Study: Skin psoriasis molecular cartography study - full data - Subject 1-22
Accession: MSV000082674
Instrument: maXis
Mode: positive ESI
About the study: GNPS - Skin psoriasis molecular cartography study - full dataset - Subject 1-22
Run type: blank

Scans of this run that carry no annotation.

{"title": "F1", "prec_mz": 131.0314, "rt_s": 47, "ions": [[85.0631,13],[110.8791,6],[131.0306,100]]}

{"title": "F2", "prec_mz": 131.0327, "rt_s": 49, "ions": [[90.0564,18],[113.0582,29],[113.9627,26],[115.0705,13],[122.0202,14],[131.0305,100]]}

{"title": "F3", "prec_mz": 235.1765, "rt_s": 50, "ions": [[86.0975,27],[87.0402,14],[87.0975,18],[100.0725,13],[102.9665,14],[106.0255,13],[125.0512,16],[133.0670,12],[173.0860,24],[177.0165,14],[184.1391,20],[192.0563,15],[193.0005,14],[195.0190,15],[218.1140,24],[230.0001,15],[231.0166,19],[235.1788,100]]}

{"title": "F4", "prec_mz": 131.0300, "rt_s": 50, "ions": [[113.0601,10],[131.0305,100]]}

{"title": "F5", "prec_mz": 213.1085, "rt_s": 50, "ions": [[87.0798,10],[106.0748,6],[122.0610,5],[132.0925,8],[133.0829,5],[143.9973,6],[146.9929,6],[178.1219,4],[179.1475,6],[195.1197,14],[195.1698,2],[211.0907,6],[213.1112,100]]}

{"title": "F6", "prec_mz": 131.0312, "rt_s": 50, "ions": [[104.1107,16],[112.9905,8],[131.0305,100]]}

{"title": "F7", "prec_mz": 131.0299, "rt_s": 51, "ions": [[99.0087,20],[112.9869,15],[131.0312,100]]}

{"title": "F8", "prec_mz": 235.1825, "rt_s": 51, "ions": [[75.0413,32],[85.0298,54],[86.0974,47],[97.0938,37],[117.0508,27],[134.9961,28],[149.0143,34],[173.0825,16],[175.1011,23],[175.1313,31],[193.9902,31],[195.0083,22],[199.0013,30],[202.1566,19],[207.0492,15],[217.1094,100],[218.1415,30],[229.9982,25]]}

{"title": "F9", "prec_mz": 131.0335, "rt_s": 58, "ions": [[85.0833,22],[86.0970,21],[113.0594,8],[131.0329,100]]}

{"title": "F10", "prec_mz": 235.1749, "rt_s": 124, "ions": [[86.0997,9],[153.0230,9],[173.0754,16],[217.1036,5],[229.0376,5],[229.9820,3],[235.1782,100]]}

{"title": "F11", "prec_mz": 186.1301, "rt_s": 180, "ions": [[87.8914,4],[100.0779,14],[108.0937,22],[151.1119,16],[163.1128,81],[181.0121,9],[181.1232,20],[181.9451,17],[182.1257,12],[186.1307,100]]}

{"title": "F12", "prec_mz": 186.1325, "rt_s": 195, "ions": [[75.0223,19],[75.0495,19],[94.0627,13],[97.0308,12],[129.0520,20],[135.0872,10],[145.1004,27],[150.9692,11],[163.1140,58],[163.9352,8],[165.1235,12],[169.0899,9],[169.1270,13],[181.0317,12],[181.1278,57],[181.9476,11],[182.1280,17],[186.1330,100]]}

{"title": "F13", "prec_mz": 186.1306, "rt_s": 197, "ions": [[89.0417,13],[97.9723,10],[127.0748,9],[127.0987,18],[145.1027,15],[163.1143,76],[163.9392,14],[164.0861,10],[164.1163,40],[167.1028,11],[181.1221,39],[186.1295,100]]}

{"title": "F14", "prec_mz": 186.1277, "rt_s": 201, "ions": [[76.0284,12],[96.9926,7],[114.0918,32],[123.0780,11],[127.0750,13],[127.0947,16],[139.0742,7],[146.1112,9],[162.0899,7],[163.0058,21],[163.1151,96],[163.9386,8],[164.1187,11],[168.1418,11],[181.1269,69],[181.9497,19],[182.1204,8],[186.1293,100]]}

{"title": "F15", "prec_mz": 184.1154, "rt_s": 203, "ions": [[81.0710,17],[97.0449,11],[100.0784,12],[115.0584,15],[143.0893,18],[159.9689,28],[161.0994,23],[163.1130,22],[165.1118,22],[177.9727,11],[179.2259,8],[184.1148,100]]}

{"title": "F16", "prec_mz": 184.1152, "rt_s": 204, "ions": [[113.0256,10],[133.0838,19],[137.0968,18],[139.0733,11],[141.9575,13],[142.9535,12],[145.1053,24],[146.9293,4],[161.0986,56],[162.0996,24],[163.1061,14],[163.1451,3],[163.9633,5],[177.9760,14],[179.1070,14],[184.1135,100]]}

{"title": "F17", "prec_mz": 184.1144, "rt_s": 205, "ions": [[85.0318,2],[99.0465,9],[161.0989,39],[161.9757,9],[162.1069,8],[163.0901,10],[163.1131,15],[165.1669,8],[179.1101,25],[179.9854,7],[181.1276,7],[184.1135,100]]}

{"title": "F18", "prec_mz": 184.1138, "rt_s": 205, "ions": [[115.0623,7],[131.9701,4],[133.0884,4],[141.9519,9],[143.0875,14],[159.9682,8],[161.0985,58],[162.1023,8],[179.0847,8],[179.1135,10],[180.1123,25],[181.1198,7],[184.1169,100]]}

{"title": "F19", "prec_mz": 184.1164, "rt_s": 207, "ions": [[99.9253,5],[113.9590,9],[125.0740,9],[133.0137,3],[155.1073,6],[156.9602,10],[161.0957,35],[163.1184,7],[167.0996,4],[167.1144,7],[179.1048,7],[181.1363,8],[181.2321,3],[184.1194,100]]}

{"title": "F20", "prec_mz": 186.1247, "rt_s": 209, "ions": [[95.0143,7],[100.0756,7],[113.9838,8],[128.9479,9],[139.0775,8],[145.1093,14],[163.1156,100],[164.1176,13],[167.1129,7],[169.0469,3],[169.0997,7],[181.1249,43],[183.1094,2]]}

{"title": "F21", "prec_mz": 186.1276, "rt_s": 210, "ions": [[93.0351,9],[99.0610,6],[116.0632,8],[127.0912,5],[141.0214,7],[142.0851,7],[145.1040,21],[162.0989,4],[163.1142,100],[164.1156,9],[169.1604,7],[178.1998,3],[181.1248,46],[181.9467,6],[186.1312,88]]}

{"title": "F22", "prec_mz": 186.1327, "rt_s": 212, "ions": [[95.0139,7],[99.0625,4],[100.0724,7],[107.0512,6],[124.1169,6],[125.0353,8],[127.0658,6],[145.1057,13],[162.1053,3],[163.1132,88],[164.1184,14],[181.0998,5],[181.1249,24],[181.9513,6],[182.1190,7],[186.1312,100]]}

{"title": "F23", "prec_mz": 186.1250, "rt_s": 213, "ions": [[93.0403,4],[99.0639,5],[107.0513,3],[126.0949,5],[127.0941,5],[128.0952,3],[145.1039,14],[163.1152,100],[164.1160,7],[181.1243,46]]}

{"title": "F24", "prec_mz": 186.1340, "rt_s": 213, "ions": [[74.9263,7],[97.0503,5],[129.0526,9],[135.0763,7],[145.1046,6],[163.1146,77],[163.9699,2],[164.1176,2],[164.1463,2],[169.0791,4],[169.1345,12],[181.1279,43],[182.1225,7],[186.1303,100]]}

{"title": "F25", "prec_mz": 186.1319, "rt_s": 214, "ions": [[75.0216,9],[93.0357,7],[99.0618,8],[127.1003,15],[145.1040,13],[150.0156,7],[163.1160,100],[163.8212,5],[164.0024,3],[164.1135,28],[164.2022,3],[181.1237,61],[181.9499,5],[182.1305,8],[186.1296,72]]}

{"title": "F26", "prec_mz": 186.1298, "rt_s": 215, "ions": [[93.0363,9],[97.0185,13],[114.9785,10],[127.0955,10],[142.0836,10],[145.1036,15],[151.1190,10],[163.1143,100],[164.1120,23],[167.1011,9],[168.1024,8],[169.1590,8],[171.0974,8],[180.0143,6],[181.1254,33],[181.9564,10],[182.1192,11],[186.1323,50]]}

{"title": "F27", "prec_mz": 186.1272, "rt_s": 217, "ions": [[75.0259,15],[77.0072,17],[107.0853,15],[109.0979,11],[127.0930,45],[141.0892,14],[145.1053,31],[146.1105,23],[146.9573,14],[163.1143,90],[164.1206,15],[181.1285,41],[182.1079,18],[186.1298,100]]}

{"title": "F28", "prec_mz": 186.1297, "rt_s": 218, "ions": [[79.0193,8],[85.0469,7],[90.9471,4],[95.0165,13],[98.1040,6],[127.0916,16],[145.0957,5],[150.0474,6],[157.1273,3],[161.0967,5],[163.1132,100],[163.2032,2],[165.1100,6],[181.1240,52],[182.1267,14],[186.1307,71]]}

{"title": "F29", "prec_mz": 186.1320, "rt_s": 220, "ions": [[89.0377,12],[121.0697,14],[127.0913,14],[145.1022,11],[162.1065,13],[163.1143,100],[164.1185,16],[181.1314,35],[186.1308,100]]}

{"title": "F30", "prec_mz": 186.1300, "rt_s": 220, "ions": [[77.0078,5],[85.0584,4],[89.0483,4],[117.0748,5],[127.0988,9],[129.0517,5],[134.0856,4],[138.0410,4],[140.1155,5],[145.1030,17],[146.9586,3],[163.1132,68],[164.1163,4],[165.0030,4],[168.1466,5],[181.1256,33],[182.1353,4],[186.1315,100]]}

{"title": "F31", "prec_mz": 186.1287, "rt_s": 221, "ions": [[97.0298,5],[114.9775,5],[127.0932,9],[134.9625,4],[135.0804,4],[139.1178,6],[145.1053,11],[154.0668,5],[163.1130,100],[164.1203,11],[165.1158,4],[167.0380,5],[168.1426,5],[170.0599,4],[181.0267,4],[181.1246,34],[182.1335,4]]}

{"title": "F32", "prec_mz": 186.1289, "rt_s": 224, "ions": [[79.0208,5],[83.0803,4],[87.0266,3],[97.1002,5],[125.0213,3],[126.0230,3],[127.0941,5],[145.1030,8],[161.1015,4],[163.1145,100],[164.1188,17],[167.0408,5],[170.0891,2],[180.9820,3],[181.1224,16],[182.1311,5],[186.1297,94]]}

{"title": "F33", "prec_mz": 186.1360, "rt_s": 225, "ions": [[81.0021,7],[94.0342,21],[98.0497,7],[111.0489,6],[121.0694,5],[123.1123,6],[127.0897,8],[130.0483,5],[145.1042,12],[150.0564,3],[153.0210,7],[158.1135,9],[163.1143,100],[164.1188,12],[167.1397,7],[181.1267,61],[182.1256,7]]}

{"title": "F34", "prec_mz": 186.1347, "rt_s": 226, "ions": [[79.0202,6],[93.0368,4],[99.0627,4],[107.0556,3],[118.0434,4],[121.0707,4],[125.0339,3],[145.1045,13],[146.0980,4],[149.0188,5],[163.1149,100],[164.1184,6],[180.8336,2],[181.1273,34],[182.1294,5]]}

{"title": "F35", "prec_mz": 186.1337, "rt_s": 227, "ions": [[100.0699,6],[107.0501,5],[117.0794,4],[127.0947,10],[128.0911,3],[129.0473,3],[132.9817,4],[145.1036,24],[161.1004,3],[163.1144,100],[164.1178,18],[177.0127,3],[181.1248,24],[182.1293,3],[186.1304,100]]}

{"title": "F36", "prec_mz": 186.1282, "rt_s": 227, "ions": [[75.0243,5],[77.0087,4],[89.0392,5],[95.0848,5],[99.0645,5],[120.0477,3],[121.0686,2],[127.0983,4],[140.9923,4],[143.1140,4],[145.1046,8],[153.1317,4],[163.1132,100],[164.1155,4],[181.1248,34],[182.1277,12],[186.1310,49]]}

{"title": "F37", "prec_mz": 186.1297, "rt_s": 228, "ions": [[95.0178,2],[107.0548,4],[114.0905,3],[117.0549,4],[117.9784,2],[127.0925,3],[143.1107,3],[145.0997,5],[146.1057,3],[162.0029,5],[163.1144,100],[164.1121,10],[181.1232,43],[182.1270,9],[186.1310,74]]}

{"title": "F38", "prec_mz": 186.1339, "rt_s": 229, "ions": [[107.0550,5],[112.0540,3],[126.0519,4],[127.0929,9],[145.1048,13],[146.1093,5],[158.1294,5],[163.1149,100],[164.1147,11],[172.1577,3],[181.1255,40],[182.1304,4],[186.1317,65]]}

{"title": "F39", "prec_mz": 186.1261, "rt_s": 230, "ions": [[81.0729,10],[89.0411,10],[95.0928,5],[107.0487,6],[127.0959,7],[145.1030,18],[149.0538,7],[151.1091,16],[161.9673,5],[163.1146,100],[163.9657,6],[164.1154,15],[172.2208,3],[174.9678,3],[181.1265,48],[182.1251,7],[184.1121,6]]}

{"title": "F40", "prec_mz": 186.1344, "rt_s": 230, "ions": [[114.0949,4],[125.0257,3],[127.0872,3],[144.9989,3],[145.1035,28],[146.1051,3],[163.1135,100],[164.1184,7],[164.1551,2],[165.1129,5],[171.1386,3],[181.1256,37],[182.1242,9],[186.1310,84]]}

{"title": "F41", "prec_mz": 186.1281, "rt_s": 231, "ions": [[75.0271,6],[83.0491,6],[97.1007,6],[107.0538,3],[127.0928,12],[135.0763,3],[138.0488,4],[145.1045,17],[146.1086,5],[163.1151,94],[163.2120,2],[164.1195,10],[168.0025,4],[169.1295,4],[181.1248,64],[186.1301,100]]}

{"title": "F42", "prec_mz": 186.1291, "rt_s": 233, "ions": [[76.9998,4],[93.0381,4],[113.9678,6],[119.9704,3],[127.1006,3],[129.0769,3],[145.1009,11],[153.0995,3],[161.0932,4],[161.9663,3],[162.9038,4],[163.0375,2],[163.1142,100],[164.1211,4],[165.1162,2],[181.1287,24],[183.1240,3],[186.1316,79]]}

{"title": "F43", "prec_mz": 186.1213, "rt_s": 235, "ions": [[84.9545,3],[93.0379,5],[99.0584,2],[103.0570,3],[107.0540,2],[115.0571,3],[121.0687,2],[127.0950,4],[145.1042,11],[163.1153,100],[164.1144,9],[181.1237,23],[182.1294,3]]}

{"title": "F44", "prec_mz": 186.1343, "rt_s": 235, "ions": [[95.0849,4],[99.0627,6],[121.1018,3],[126.0662,4],[127.0947,11],[145.1052,20],[150.1367,3],[162.0992,3],[163.1131,100],[164.1164,24],[165.1091,5],[167.1052,4],[169.1225,3],[181.1239,43],[182.0051,3]]}

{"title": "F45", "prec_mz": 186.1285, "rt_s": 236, "ions": [[79.0214,5],[84.9612,8],[95.0174,5],[95.0460,5],[114.0563,5],[121.0668,10],[127.0906,9],[141.1096,5],[144.9230,5],[145.1023,14],[145.9577,8],[163.1144,100],[164.1160,7],[170.0522,6],[180.1164,4],[181.1250,35],[182.1333,7],[186.1299,53]]}

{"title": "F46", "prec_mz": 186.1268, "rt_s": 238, "ions": [[95.0177,3],[101.0442,2],[118.9508,4],[127.0903,9],[144.9844,3],[145.1003,3],[163.1144,100],[164.1140,14],[174.9686,2],[181.1256,20],[182.1253,7],[183.1165,3]]}

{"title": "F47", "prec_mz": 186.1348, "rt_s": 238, "ions": [[95.0161,3],[97.0452,2],[107.0526,2],[119.9940,4],[121.0675,3],[123.1097,3],[127.0947,11],[128.0932,3],[145.1046,9],[146.1108,3],[153.0565,3],[163.1147,100],[164.1138,10],[165.1137,3],[167.0984,3],[181.1272,25],[182.1296,8],[186.1312,51]]}

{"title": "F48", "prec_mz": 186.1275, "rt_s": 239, "ions": [[79.0230,4],[95.0280,3],[103.0565,4],[121.0689,6],[125.0325,10],[127.0931,12],[137.0741,3],[141.0734,4],[145.1061,11],[153.0149,3],[161.1007,3],[163.1140,100],[163.9497,3],[167.1076,5],[181.1249,28],[181.9511,6],[182.1278,10],[186.1305,70]]}

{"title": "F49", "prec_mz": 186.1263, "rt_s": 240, "ions": [[102.0363,4],[121.0692,5],[122.0725,7],[127.0942,16],[128.1053,4],[145.1086,7],[159.0981,7],[163.1155,100],[163.9323,7],[164.1183,21],[170.0769,4],[181.1268,54],[181.9454,4],[182.1303,6]]}

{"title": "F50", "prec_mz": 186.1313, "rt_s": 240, "ions": [[79.0203,3],[93.0348,6],[103.0585,3],[121.0635,3],[125.0273,3],[127.0377,2],[127.0906,8],[141.0511,3],[145.1055,16],[163.1138,100],[164.1166,7],[170.1191,3],[181.0583,3],[181.1234,40],[182.0271,4],[182.1211,4],[183.1279,4],[186.1299,69]]}

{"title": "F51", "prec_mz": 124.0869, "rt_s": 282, "ions": [[124.0357,12],[124.0634,18],[124.0880,100]]}

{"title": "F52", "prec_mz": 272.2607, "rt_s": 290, "ions": [[80.9493,6],[141.0007,6],[183.1225,15],[190.1032,10],[213.1438,6],[225.1831,12],[231.0489,6],[237.1046,6],[237.1766,8],[237.2213,8],[254.2472,100],[255.1419,5],[255.2085,6],[255.2505,20]]}

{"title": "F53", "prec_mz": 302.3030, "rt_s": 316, "ions": [[163.0748,14],[201.1633,10],[225.2160,15],[231.0952,11],[259.1546,12],[284.2684,15],[285.2705,12],[302.3056,100]]}

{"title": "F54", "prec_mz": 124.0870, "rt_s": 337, "ions": [[107.0636,7],[124.0866,100]]}

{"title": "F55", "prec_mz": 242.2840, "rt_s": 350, "ions": [[111.0786,100],[171.1360,92]]}

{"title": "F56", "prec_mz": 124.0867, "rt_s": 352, "ions": [[107.0699,8],[124.0868,100]]}

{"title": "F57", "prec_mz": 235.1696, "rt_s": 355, "ions": [[86.0950,100],[117.0582,66],[179.1073,64],[216.9689,76],[217.0460,50],[217.1025,51],[219.1794,67]]}

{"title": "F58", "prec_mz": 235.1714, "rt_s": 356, "ions": [[86.0958,21],[117.0555,9],[131.8279,3],[151.0932,9],[179.1043,15],[217.0979,8],[235.1714,100]]}

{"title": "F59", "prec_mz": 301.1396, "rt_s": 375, "ions": [[167.1039,72],[175.0395,77],[175.1128,85],[211.0158,80],[239.1603,62],[283.2582,22],[293.8422,100],[297.9049,68],[299.3555,78]]}

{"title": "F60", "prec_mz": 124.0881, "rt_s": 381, "ions": [[107.0693,14],[124.0882,100]]}

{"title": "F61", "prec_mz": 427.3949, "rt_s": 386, "ions": [[324.3247,100],[325.3267,18],[326.3304,2],[427.3934,19]]}

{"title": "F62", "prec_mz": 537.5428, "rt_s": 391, "ions": [[254.2418,2],[281.2953,23],[282.2793,100],[283.2868,14],[299.3060,20],[300.3126,4],[537.5361,82]]}

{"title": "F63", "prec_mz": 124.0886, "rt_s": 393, "ions": [[123.0942,8],[124.0424,24],[124.0868,100],[124.1464,5]]}

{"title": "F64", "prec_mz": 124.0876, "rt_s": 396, "ions": [[123.0746,9],[123.1140,8],[124.0345,9],[124.0875,100]]}

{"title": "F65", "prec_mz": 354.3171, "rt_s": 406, "ions": [[95.0159,9],[131.0917,21],[132.0882,6],[218.9182,7],[221.2328,6],[245.2347,8],[251.2640,7],[259.2191,6],[271.2403,10],[296.2896,6],[313.2945,27],[314.2924,20],[329.2951,12],[331.3015,100],[332.3044,23],[333.3082,11],[349.3141,33],[354.3169,97]]}

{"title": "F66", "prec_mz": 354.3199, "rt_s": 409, "ions": [[87.0246,5],[98.1087,5],[111.0625,5],[113.0780,5],[117.0706,12],[121.0714,6],[131.0903,9],[148.0852,5],[153.0963,4],[253.2930,4],[293.2607,5],[313.2930,14],[329.3055,4],[331.3018,61],[332.3058,6],[333.3173,5],[350.3168,3],[354.3177,100]]}

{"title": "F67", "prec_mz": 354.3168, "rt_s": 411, "ions": [[75.0259,5],[95.0192,7],[97.0138,7],[97.0446,5],[97.0981,5],[117.0696,5],[147.0835,10],[161.0965,5],[167.0764,7],[240.2337,7],[313.2929,21],[314.3010,9],[331.1487,5],[331.3033,100],[332.3077,32],[349.3060,5],[349.3252,6],[354.3182,96]]}

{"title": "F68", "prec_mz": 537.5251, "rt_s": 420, "ions": [[281.2948,20],[282.2788,100],[283.2831,19],[299.3043,24],[300.3080,7]]}

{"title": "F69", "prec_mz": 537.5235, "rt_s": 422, "ions": [[281.2933,17],[282.2790,100],[283.2808,21],[299.3045,18],[300.3070,4]]}

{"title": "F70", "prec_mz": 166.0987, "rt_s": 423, "ions": [[84.9571,19],[124.0366,13],[124.0863,31],[166.0982,100]]}

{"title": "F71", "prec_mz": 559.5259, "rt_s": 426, "ions": [[166.9940,80],[174.1133,100],[175.1344,98],[216.9585,63],[298.1087,62],[303.2148,43],[332.7673,67],[375.0640,57],[394.2730,53],[431.1620,57],[510.0069,78],[515.3609,78]]}

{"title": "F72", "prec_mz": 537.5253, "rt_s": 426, "ions": [[281.2951,14],[282.2789,100],[283.2835,21],[284.2830,3],[299.3051,16],[300.3065,4]]}

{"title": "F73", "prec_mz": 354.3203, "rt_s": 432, "ions": [[77.0035,4],[117.0710,8],[118.0769,5],[127.0922,4],[131.0920,4],[139.0394,4],[147.0873,4],[161.0954,4],[223.1221,4],[244.2100,5],[313.2993,7],[314.3048,4],[315.1813,5],[331.3023,100],[332.3037,35],[349.3100,18],[350.3303,5],[354.3188,85]]}

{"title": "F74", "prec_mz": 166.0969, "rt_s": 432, "ions": [[83.0616,20],[124.0904,19],[166.0953,100]]}
